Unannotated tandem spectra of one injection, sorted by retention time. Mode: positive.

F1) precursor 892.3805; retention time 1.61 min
BIG PEAKS (>50%):
638.1589 892.3821
MID-SIZE PEAKS (10-50%):
594.1633
SMALL PEAKS (<10%):
521.1378 656.1689

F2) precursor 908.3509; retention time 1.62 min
BIG PEAKS (>50%):
654.1292 908.3577
MID-SIZE PEAKS (10-50%):
610.1304
SMALL PEAKS (<10%):
313.2722 454.2939 455.2941 455.3133 537.1085 672.1418

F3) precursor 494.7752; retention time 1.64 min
BIG PEAKS (>50%):
184.0683 431.1956 473.2690
MID-SIZE PEAKS (10-50%):
104.1074 192.9490 192.9559 431.1721 432.1983 449.1971 463.7502 464.2579 472.7584 476.3003 478.3318 479.3130
SMALL PEAKS (<10%):
296.1892 478.3494

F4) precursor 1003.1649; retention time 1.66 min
BIG PEAKS (>50%):
1003.1531
MID-SIZE PEAKS (10-50%):
496.3367 991.6678
SMALL PEAKS (<10%):
104.1073 184.0704 459.2508 478.3316 497.3442 510.3629 518.3187 522.3491 523.3546 616.1723 617.1747 775.9773 992.6729 993.6767 1000.4368

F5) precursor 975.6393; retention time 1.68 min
BIG PEAKS (>50%):
522.3543
MID-SIZE PEAKS (10-50%):
184.0732 496.3398 975.6388

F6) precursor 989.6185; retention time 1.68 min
BIG PEAKS (>50%):
496.3381 989.6254
MID-SIZE PEAKS (10-50%):
518.3236
SMALL PEAKS (<10%):
184.0712 478.3295 515.3181 522.3517 535.2889 536.2930 545.3315 762.9639 762.9869 763.4743

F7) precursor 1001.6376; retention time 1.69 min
BIG PEAKS (>50%):
522.3564
MID-SIZE PEAKS (10-50%):
184.0736 497.3298 498.3390 506.3606 518.3127 519.3246 522.3315 547.3569
SMALL PEAKS (<10%):
459.2496 496.3345 496.3473 518.3352 534.3070 544.3401 747.2994 763.4962 989.5742

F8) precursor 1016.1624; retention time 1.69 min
BIG PEAKS (>50%):
1016.1647
SMALL PEAKS (<10%):
184.0717 459.2508 496.3434 497.3417 518.3193 519.3264 522.3583 755.4951 789.4901 991.6385 991.6744 992.6634 992.6961 993.7010 1012.9202 1013.6540 1014.6555

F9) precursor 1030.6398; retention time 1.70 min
BIG PEAKS (>50%):
1030.6267
MID-SIZE PEAKS (10-50%):
534.2917 535.3025
SMALL PEAKS (<10%):
104.1093 184.0704 475.2218 476.2283 496.3399 497.3405 498.3461 518.3158 522.3539 616.1699 1015.6486 1018.7181

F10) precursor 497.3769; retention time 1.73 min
BIG PEAKS (>50%):
184.0731 479.3328
MID-SIZE PEAKS (10-50%):
104.1079 185.0762
SMALL PEAKS (<10%):
86.0979 105.1110 125.0000 166.0625 314.2776 420.2579

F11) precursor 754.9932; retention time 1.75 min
BIG PEAKS (>50%):
496.3414 518.3225 522.3550
MID-SIZE PEAKS (10-50%):
184.0724 459.2468
SMALL PEAKS (<10%):
104.1077 478.3336 497.3391 504.3427 523.3533

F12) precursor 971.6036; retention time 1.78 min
BIG PEAKS (>50%):
518.3210 971.6016
MID-SIZE PEAKS (10-50%):
459.2498
SMALL PEAKS (<10%):
910.4861

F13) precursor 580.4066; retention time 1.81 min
BIG PEAKS (>50%):
522.3553
MID-SIZE PEAKS (10-50%):
184.0733
SMALL PEAKS (<10%):
439.3058 504.3428 580.4044

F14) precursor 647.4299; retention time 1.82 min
BIG PEAKS (>50%):
343.1946
MID-SIZE PEAKS (10-50%):
367.1933 507.3011 617.1814
SMALL PEAKS (<10%):
184.0729 310.1226 367.1349 476.7755 485.7680 522.3558 588.2939 588.3160 603.1876 617.2051 629.3953 630.3730

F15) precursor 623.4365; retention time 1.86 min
BIG PEAKS (>50%):
184.0732 343.1935
MID-SIZE PEAKS (10-50%):
522.3483 523.3550
SMALL PEAKS (<10%):
104.1061 185.0752 319.1978 504.3248 524.3732 561.2877

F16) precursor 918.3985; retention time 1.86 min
BIG PEAKS (>50%):
638.1566 918.3983
MID-SIZE PEAKS (10-50%):
594.1675
SMALL PEAKS (<10%):
521.1379 656.1677

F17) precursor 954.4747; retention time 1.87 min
BIG PEAKS (>50%):
616.1740
MID-SIZE PEAKS (10-50%):
674.2254 954.4802

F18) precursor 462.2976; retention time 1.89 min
BIG PEAKS (>50%):
462.3036
MID-SIZE PEAKS (10-50%):
445.2242
SMALL PEAKS (<10%):
155.0180 239.0598 313.0086 324.9949 325.0403 341.0147 341.0240 402.1966 402.2727 426.3725

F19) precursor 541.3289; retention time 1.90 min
BIG PEAKS (>50%):
541.3300
MID-SIZE PEAKS (10-50%):
219.1759 339.2973
SMALL PEAKS (<10%):
104.1088 125.0022 163.1143 184.0737 185.0773 321.2077 441.2098 457.2046 464.3043 504.2736 504.3424 504.3515 511.8068 522.3588 523.3616

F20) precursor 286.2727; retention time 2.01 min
BIG PEAKS (>50%):
269.2181 269.2527 286.2719
MID-SIZE PEAKS (10-50%):
59.0779 88.1132 145.1027 237.1626 251.1991 251.2277 258.2819 268.2593
SMALL PEAKS (<10%):
95.0539 95.0872 109.1031 114.0872 121.1048 131.0935 197.1297

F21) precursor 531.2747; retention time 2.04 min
BIG PEAKS (>50%):
531.2731
MID-SIZE PEAKS (10-50%):
119.0858
SMALL PEAKS (<10%):
133.0647 235.1473 243.1000 263.1299 307.1176 397.1986 411.1784

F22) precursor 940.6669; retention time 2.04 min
BIG PEAKS (>50%):
532.3348 940.6594
MID-SIZE PEAKS (10-50%):
614.1785 616.1769 617.1813
SMALL PEAKS (<10%):
452.3752 473.2650 532.2713 589.3226 615.1737 672.2420 880.5538 922.5329

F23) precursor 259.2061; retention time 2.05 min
BIG PEAKS (>50%):
175.1473 259.2081
MID-SIZE PEAKS (10-50%):
119.0850 131.0849 133.1020 135.1223 145.1032 158.0147 159.1188 161.1321 177.1336 185.1313 201.1648 241.1955
SMALL PEAKS (<10%):
147.1143 149.1359 189.1623 203.1423

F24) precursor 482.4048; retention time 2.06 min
BIG PEAKS (>50%):
283.1759 482.4012
MID-SIZE PEAKS (10-50%):
133.0861 465.3785
SMALL PEAKS (<10%):
89.0616 104.1086 177.1120 184.0728 239.1503

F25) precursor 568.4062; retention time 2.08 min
BIG PEAKS (>50%):
510.3553
MID-SIZE PEAKS (10-50%):
184.0731 568.4059
SMALL PEAKS (<10%):
104.1065 492.3455

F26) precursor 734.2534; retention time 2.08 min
BIG PEAKS (>50%):
616.1758
MID-SIZE PEAKS (10-50%):
638.1594 674.2255
SMALL PEAKS (<10%):
557.1586 594.1702 734.2539

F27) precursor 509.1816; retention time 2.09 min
BIG PEAKS (>50%):
509.1862
MID-SIZE PEAKS (10-50%):
223.0531 380.0971 453.1261 492.2223
SMALL PEAKS (<10%):
141.0732 148.0272 159.0794 321.0220 323.0297 324.0323 335.1778 351.2329 378.0964 379.1017 397.0581 435.1538 436.1653

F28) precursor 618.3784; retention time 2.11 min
BIG PEAKS (>50%):
618.3766
MID-SIZE PEAKS (10-50%):
88.1138
SMALL PEAKS (<10%):
477.3599 531.2771 558.1612 559.1694

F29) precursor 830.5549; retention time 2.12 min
BIG PEAKS (>50%):
282.2792 830.5567
MID-SIZE PEAKS (10-50%):
300.2900
SMALL PEAKS (<10%):
252.2679 531.2717

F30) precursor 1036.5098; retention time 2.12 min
BIG PEAKS (>50%):
531.2745
MID-SIZE PEAKS (10-50%):
548.3000 1036.5139
SMALL PEAKS (<10%):
119.0860 397.1985 411.1823 547.2745

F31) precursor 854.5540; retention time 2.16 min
BIG PEAKS (>50%):
854.5562
MID-SIZE PEAKS (10-50%):
553.2569
SMALL PEAKS (<10%):
104.1083 184.0750 366.3384 445.2038 489.2367 492.2539 492.2843 496.7510 548.3068 554.2565 555.2547 577.1602 578.1542 598.3409 701.4273 836.5245

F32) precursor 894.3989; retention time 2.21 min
BIG PEAKS (>50%):
638.1560 894.3956
MID-SIZE PEAKS (10-50%):
594.1666
SMALL PEAKS (<10%):
521.1376 656.1671

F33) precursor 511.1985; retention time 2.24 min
BIG PEAKS (>50%):
511.1983
MID-SIZE PEAKS (10-50%):
184.0732 455.1338
SMALL PEAKS (<10%):
104.1090 185.0738 295.1933 295.2102 328.3097 381.2538 455.1643 493.3148 493.3447 493.3658

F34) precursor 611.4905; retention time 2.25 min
BIG PEAKS (>50%):
295.1945 551.4347

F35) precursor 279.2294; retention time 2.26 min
BIG PEAKS (>50%):
98.9760 149.0243 158.9977 159.0335
MID-SIZE PEAKS (10-50%):
201.0458 205.0852 219.0545 219.0883
SMALL PEAKS (<10%):
121.0308 173.0506 219.0166

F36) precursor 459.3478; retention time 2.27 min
BIG PEAKS (>50%):
279.2169
MID-SIZE PEAKS (10-50%):
295.1966 339.2410 339.2678 399.2898 399.3232 459.3457
SMALL PEAKS (<10%):
232.1426 281.2217 297.2233 301.2083 321.2339 339.2857 377.2571 396.2399 399.2193

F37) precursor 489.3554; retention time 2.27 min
BIG PEAKS (>50%):
321.0274 377.0890 489.3566
MID-SIZE PEAKS (10-50%):
147.0223 265.1759 282.2368 359.2658 377.1021 385.1940 433.1508 433.1682
SMALL PEAKS (<10%):
149.0743 241.0706 310.1770 369.1103 369.2021 429.2358 471.3080

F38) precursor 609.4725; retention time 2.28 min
BIG PEAKS (>50%):
295.1952
MID-SIZE PEAKS (10-50%):
184.0747 352.2266 353.2432 468.3420 468.3711 518.2505 522.3640 549.4001 551.4306 553.1710 591.3898 609.4684
SMALL PEAKS (<10%):
185.0771 351.2332 467.3758 551.4561 592.3981

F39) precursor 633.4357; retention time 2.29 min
BIG PEAKS (>50%):
573.4139 616.1730
MID-SIZE PEAKS (10-50%):
571.1759
SMALL PEAKS (<10%):
351.2267 377.2054 498.1467 557.1579 560.1447

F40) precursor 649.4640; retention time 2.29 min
BIG PEAKS (>50%):
319.1941
MID-SIZE PEAKS (10-50%):
184.0698 333.2116 393.2312 589.3896 589.4509
SMALL PEAKS (<10%):
118.1217 185.0755 295.1883 343.1949 367.1805 393.2485 395.2347 548.3582 591.3937 616.1570 632.3475 647.3420

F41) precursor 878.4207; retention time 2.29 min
BIG PEAKS (>50%):
622.1912 878.4291
MID-SIZE PEAKS (10-50%):
184.0734
SMALL PEAKS (<10%):
505.1685 532.3397 579.5283 616.1721 621.1859 732.4434 818.5656 825.4426 860.5212

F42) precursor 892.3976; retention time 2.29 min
BIG PEAKS (>50%):
636.1611 892.3975
MID-SIZE PEAKS (10-50%):
654.1794
SMALL PEAKS (<10%):
519.1360 592.1679 592.1978 636.2003 638.1353 638.1611 654.1568 833.4352

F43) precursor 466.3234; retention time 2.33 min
BIG PEAKS (>50%):
236.1516 346.2171 466.3268
MID-SIZE PEAKS (10-50%):
220.1235 221.1318 235.1453 282.1145 305.2355 331.1447 332.1510 406.2206 406.3015 423.2821 425.1275 431.3549 448.3257 449.3540 449.3766

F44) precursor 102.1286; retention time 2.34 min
BIG PEAKS (>50%):
60.0475 102.1289
SMALL PEAKS (<10%):
58.0680 60.0845 74.0990

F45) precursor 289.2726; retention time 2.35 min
BIG PEAKS (>50%):
289.2688
MID-SIZE PEAKS (10-50%):
236.2040
SMALL PEAKS (<10%):
85.0859 157.0853 191.1810 253.2144

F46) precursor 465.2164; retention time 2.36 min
BIG PEAKS (>50%):
235.1471
MID-SIZE PEAKS (10-50%):
220.1235 237.1663 299.1133 331.1465 345.2075 361.1986 405.2205 465.2210
SMALL PEAKS (<10%):
220.1334 223.1471 225.0727 281.1085 405.1914

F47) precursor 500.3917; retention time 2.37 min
BIG PEAKS (>50%):
325.3104 500.3926
MID-SIZE PEAKS (10-50%):
322.2108 374.9634 380.1625 380.1795 380.2549 440.3142 465.2086 483.3536
SMALL PEAKS (<10%):
163.1447 176.0885 199.1703 255.2297 321.2077 456.3865 457.1965 465.1017

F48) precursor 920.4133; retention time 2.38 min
BIG PEAKS (>50%):
638.1571 920.4124
MID-SIZE PEAKS (10-50%):
594.1683
SMALL PEAKS (<10%):
521.1396 656.1705

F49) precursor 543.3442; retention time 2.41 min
BIG PEAKS (>50%):
543.3438
MID-SIZE PEAKS (10-50%):
506.3591
SMALL PEAKS (<10%):
86.0979 104.1079 162.9463 184.0754 240.0966 323.2241 341.3033 346.9584 447.2147 447.2884 459.2161 483.2563 484.2477 506.2931 513.8062 541.6027

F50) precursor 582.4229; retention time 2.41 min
BIG PEAKS (>50%):
524.3696
MID-SIZE PEAKS (10-50%):
184.0728 582.4236
SMALL PEAKS (<10%):
300.2888 506.3597

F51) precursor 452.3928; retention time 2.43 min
BIG PEAKS (>50%):
239.1483 452.3946
MID-SIZE PEAKS (10-50%):
89.0619 133.0850 435.3645
SMALL PEAKS (<10%):
177.1135 195.1230 280.3018

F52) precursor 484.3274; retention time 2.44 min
BIG PEAKS (>50%):
343.3121 484.3293
MID-SIZE PEAKS (10-50%):
341.3058 342.3065 466.3174
SMALL PEAKS (<10%):
310.3139 312.3168 423.2752

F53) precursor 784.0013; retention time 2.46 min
BIG PEAKS (>50%):
524.3701
MID-SIZE PEAKS (10-50%):
784.0010
SMALL PEAKS (<10%):
184.0740 506.3558 525.3805 543.3423

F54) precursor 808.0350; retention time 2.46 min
BIG PEAKS (>50%):
546.3502
MID-SIZE PEAKS (10-50%):
487.2792 808.0272

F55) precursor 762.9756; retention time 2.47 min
BIG PEAKS (>50%):
524.3716
MID-SIZE PEAKS (10-50%):
762.9793
SMALL PEAKS (<10%):
184.0722 506.3662 525.3758 581.2427 613.2329 616.2064 703.2665

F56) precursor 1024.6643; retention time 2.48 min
BIG PEAKS (>50%):
524.3696
MID-SIZE PEAKS (10-50%):
982.5797 1024.6558
SMALL PEAKS (<10%):
184.0734 506.3647 525.3771 546.3538 983.5583

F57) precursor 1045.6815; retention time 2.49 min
BIG PEAKS (>50%):
1045.6849
MID-SIZE PEAKS (10-50%):
524.3684
SMALL PEAKS (<10%):
184.0721 506.3613 522.3602 525.3818 562.3290 564.3205 805.0313 1001.5858 1043.6346

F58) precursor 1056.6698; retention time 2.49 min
BIG PEAKS (>50%):
1056.6707
MID-SIZE PEAKS (10-50%):
524.3682 525.3772 526.3740 546.3509
SMALL PEAKS (<10%):
184.0675 482.3280 487.2721 487.2924 547.3600 562.3188 562.3389 637.3159 1023.6099 1043.6368

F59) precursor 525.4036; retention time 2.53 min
BIG PEAKS (>50%):
184.0733 507.3642
MID-SIZE PEAKS (10-50%):
104.1082 185.0765 342.3093
SMALL PEAKS (<10%):
86.0983 105.1113 125.0003 166.0629 258.1099 448.2908 523.6974

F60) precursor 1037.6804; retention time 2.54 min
BIG PEAKS (>50%):
524.3708 1037.6915
MID-SIZE PEAKS (10-50%):
546.3520 1027.6642
SMALL PEAKS (<10%):
506.3667 525.3666 797.0182 1001.5854

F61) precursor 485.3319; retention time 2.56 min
BIG PEAKS (>50%):
485.3322
MID-SIZE PEAKS (10-50%):
341.3028 342.3099 343.3137 344.3151 467.3265
SMALL PEAKS (<10%):
305.2329 310.3064 311.3210 313.3242 365.2484 365.2780 424.2828 426.1100

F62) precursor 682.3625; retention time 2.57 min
BIG PEAKS (>50%):
682.3626
MID-SIZE PEAKS (10-50%):
581.2413 637.3041
SMALL PEAKS (<10%):
337.0222 525.1799 622.3362

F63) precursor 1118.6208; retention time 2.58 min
BIG PEAKS (>50%):
482.3234 1118.6177
MID-SIZE PEAKS (10-50%):
341.3043 464.3131

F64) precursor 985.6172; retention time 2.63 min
BIG PEAKS (>50%):
504.3067 637.3069 638.3069 655.3348 985.6119
MID-SIZE PEAKS (10-50%):
461.2632 582.2519 616.1795 654.3319 659.2875 675.2589 925.3835
SMALL PEAKS (<10%):
348.2826 349.2948 616.1580 660.2982 677.4886 678.2617

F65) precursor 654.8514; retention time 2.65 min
BIG PEAKS (>50%):
637.3049 638.3093
MID-SIZE PEAKS (10-50%):
525.1801 581.2429 582.2473
SMALL PEAKS (<10%):
337.0256 393.0874 526.1838

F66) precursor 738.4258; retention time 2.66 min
BIG PEAKS (>50%):
738.4152
MID-SIZE PEAKS (10-50%):
102.1296 637.3061
SMALL PEAKS (<10%):
100.1139 101.0712 101.1093 102.0933 525.1747 581.2385 678.4849 678.5086 680.4561

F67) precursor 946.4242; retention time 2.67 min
BIG PEAKS (>50%):
638.1573 946.4269
MID-SIZE PEAKS (10-50%):
616.1750
SMALL PEAKS (<10%):
521.1456 594.1667 618.1833 656.1779

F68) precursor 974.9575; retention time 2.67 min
BIG PEAKS (>50%):
637.3043 659.2872 974.9554
MID-SIZE PEAKS (10-50%):
581.2459 654.3348
SMALL PEAKS (<10%):
638.3161 639.3159 660.2924 966.4427

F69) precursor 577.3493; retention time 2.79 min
BIG PEAKS (>50%):
532.2772
MID-SIZE PEAKS (10-50%):
119.0866
SMALL PEAKS (<10%):
120.0891 133.0670 263.1270 264.1342 397.1975 398.2038 412.1846 531.2735

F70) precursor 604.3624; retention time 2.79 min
BIG PEAKS (>50%):
604.3613
MID-SIZE PEAKS (10-50%):
74.0983 487.2822 531.2623 546.3491
SMALL PEAKS (<10%):
73.0793 104.1068 119.0906 263.1302 307.1210 320.0862 397.2050 487.3047 531.2752

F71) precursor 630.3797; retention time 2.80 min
BIG PEAKS (>50%):
630.3760
MID-SIZE PEAKS (10-50%):
100.1133 531.2706
SMALL PEAKS (<10%):
83.0876 119.0856 133.0614 263.1236 397.2029 571.2727

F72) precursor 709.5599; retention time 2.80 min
BIG PEAKS (>50%):
353.2661 379.2819
MID-SIZE PEAKS (10-50%):
709.5527

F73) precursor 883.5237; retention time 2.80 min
BIG PEAKS (>50%):
553.2508 883.5337
MID-SIZE PEAKS (10-50%):
616.1620
SMALL PEAKS (<10%):
419.1651 491.2353 527.2947

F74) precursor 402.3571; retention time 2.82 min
BIG PEAKS (>50%):
402.3547
SMALL PEAKS (<10%):
88.1153 95.0898 100.1169 129.0526 135.1116 189.1629 265.2388 283.2610 301.1906 319.1494 367.3324 367.3634 384.1814 385.2943 385.3234

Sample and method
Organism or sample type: Mus musculus
Study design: Mice fed a 5% ethanol diet for 10 days were injected with adenovirus expressing shRNA against Bmal1 or a control shRNA (Lacz) to test how Bmal1 knockdown affects liver metabolism. Liver tissue from each group was pooled. Pooled plasma, lipid standards and pooled experiment samples served as QC and standards.
Material: liver tissue (pooled)
Method: positive mode
Treatment: 5% ethanol diet, 10 days
Genotype: control (shLacz adenovirus)
Data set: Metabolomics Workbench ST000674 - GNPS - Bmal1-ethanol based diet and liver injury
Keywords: Metabolomics Workbench, ST000674, MS analysis
